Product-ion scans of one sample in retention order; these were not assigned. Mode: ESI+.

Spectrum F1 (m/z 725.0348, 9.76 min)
[115.1118,13%], [116.1181,9%], [173.1541,15%], [231.1915,12%], [233.1839,18%], [327.7690,8%], [367.2705,8%], [685.4242,24%], [686.4333,11%], [704.6500,8%], [714.0340,9%], [714.5461,10%], [715.0360,12%], [721.3165,14%], [721.7892,8%], [721.9120,8%], [722.3168,24%], [722.5535,100%], [722.9647,8%], [723.0521,87%], [723.2748,8%], [725.0280,86%]

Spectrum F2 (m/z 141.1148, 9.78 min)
[85.0751,4%], [98.0736,4%], [112.0873,29%], [113.0874,10%], [115.9695,3%], [141.1139,100%]

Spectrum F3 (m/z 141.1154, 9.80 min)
[98.0733,5%], [98.9635,3%], [99.0735,2%], [112.0869,33%], [113.0902,4%], [115.9652,2%], [116.9736,3%], [118.9711,2%], [141.1138,100%]

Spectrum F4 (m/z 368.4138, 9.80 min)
[133.1078,48%], [149.1333,40%], [158.9606,44%], [161.1312,62%], [199.0279,40%], [213.1569,44%], [284.8174,40%], [286.9587,42%], [298.9294,54%], [305.2182,50%], [324.3228,69%], [325.3253,52%], [328.8760,56%], [366.1383,100%]

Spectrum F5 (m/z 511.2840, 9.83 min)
[141.1059,8%], [142.9386,100%], [143.9375,7%], [144.9339,9%], [147.1153,8%], [160.9499,7%], [175.1448,10%], [177.1131,7%], [227.2336,7%], [271.1747,12%], [283.1688,7%], [304.8745,7%], [359.3205,10%], [378.2564,7%], [424.7352,8%], [444.5383,7%], [466.3828,9%], [479.4671,9%], [486.8000,7%], [493.4727,7%], [495.3902,7%], [511.2847,26%]

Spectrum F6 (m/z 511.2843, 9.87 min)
[133.0871,8%], [138.0687,9%], [142.9381,100%], [144.9323,13%], [160.9487,5%], [183.1352,9%], [205.1124,8%], [210.1256,9%], [224.2135,7%], [226.9504,5%], [242.9332,9%], [269.2166,7%], [284.2806,7%], [294.9373,6%], [306.8902,15%], [327.2014,8%], [400.8325,8%], [486.8259,8%], [491.4208,8%], [495.2981,8%], [511.2844,31%]

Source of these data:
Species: Homo sapiens
MS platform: maXis
Material: skin swab
Dataset: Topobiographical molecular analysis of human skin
